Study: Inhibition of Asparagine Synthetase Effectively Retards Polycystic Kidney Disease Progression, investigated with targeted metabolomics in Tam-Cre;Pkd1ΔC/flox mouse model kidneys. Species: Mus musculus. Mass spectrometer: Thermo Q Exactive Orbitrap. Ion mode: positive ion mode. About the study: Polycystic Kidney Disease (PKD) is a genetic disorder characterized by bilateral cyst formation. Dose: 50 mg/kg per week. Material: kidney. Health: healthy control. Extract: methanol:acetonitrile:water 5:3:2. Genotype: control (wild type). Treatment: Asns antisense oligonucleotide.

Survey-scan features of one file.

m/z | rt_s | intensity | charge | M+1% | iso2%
153.066 | 41 | 2.6e6 | - | - | -
205.097 | 42 | 9.1e6 | 1 | 10 | -
188.071 | 42 | 6.2e6 | 1 | 12 | 8
173.128 | 42 | 5.1e6 | 1 | 8 | -
261.131 | 42 | 3.0e6 | 1 | 9 | -
220.118 | 42 | 2.3e6 | - | - | -
126.022 | 42 | 2.8e6 | 1 | 2 | 6
98.984 | 45 | 2.3e6 | - | - | -
132.102 | 46 | 4.3e6 | - | - | -
98.512 | 47 | 2.6e6 | - | - | -
89.507 | 47 | 2.1e6 | - | - | -
98.512 | 48 | 5.0e6 | - | - | -
98.512 | 49 | 5.2e6 | - | - | -
98.512 | 49 | 4.9e6 | - | - | -
150.058 | 52 | 3.6e6 | 1 | 5 | 4
123.055 | 52 | 2.2e6 | 1 | 7 | -
215.016 | 52 | 9.3e6 | 1 | 7 | 1
132.102 | 52 | 8.1e6 | - | - | -
307.083 | 52 | 5.2e6 | 2 | 21 | -
287.980 | 52 | 3.0e6 | 1 | 7 | 18
166.053 | 52 | 2.2e6 | 1 | 5 | 4
210.061 | 52 | 2.2e6 | 1 | 7 | -
182.081 | 53 | 2.0e7 | 1 | 9 | 1
250.038 | 53 | 5.5e6 | 1 | 9 | 4
165.055 | 53 | 3.4e6 | 1 | 9 | 4
202.119 | 53 | 3.0e6 | 1 | 8 | -
204.134 | 53 | 2.8e6 | 1 | 6 | -
268.104 | 53 | 2.6e6 | 1 | 11 | -
86.097 | 53 | 3.6e6 | - | - | -
86.097 | 54 | 5.9e6 | - | - | -
98.512 | 54 | 5.8e6 | - | - | -
89.507 | 55 | 2.7e6 | - | - | -
133.105 | 55 | 2.3e6 | 1 | 7 | -
132.102 | 56 | 3.5e7 | 1 | 0 | -
86.097 | 56 | 5.9e6 | 1 | 4 | -
89.507 | 56 | 2.7e6 | - | - | -
98.512 | 56 | 6.1e6 | - | - | -
98.512 | 58 | 6.1e6 | - | - | -
86.097 | 58 | 4.9e6 | - | - | -
89.507 | 59 | 2.9e6 | - | - | -
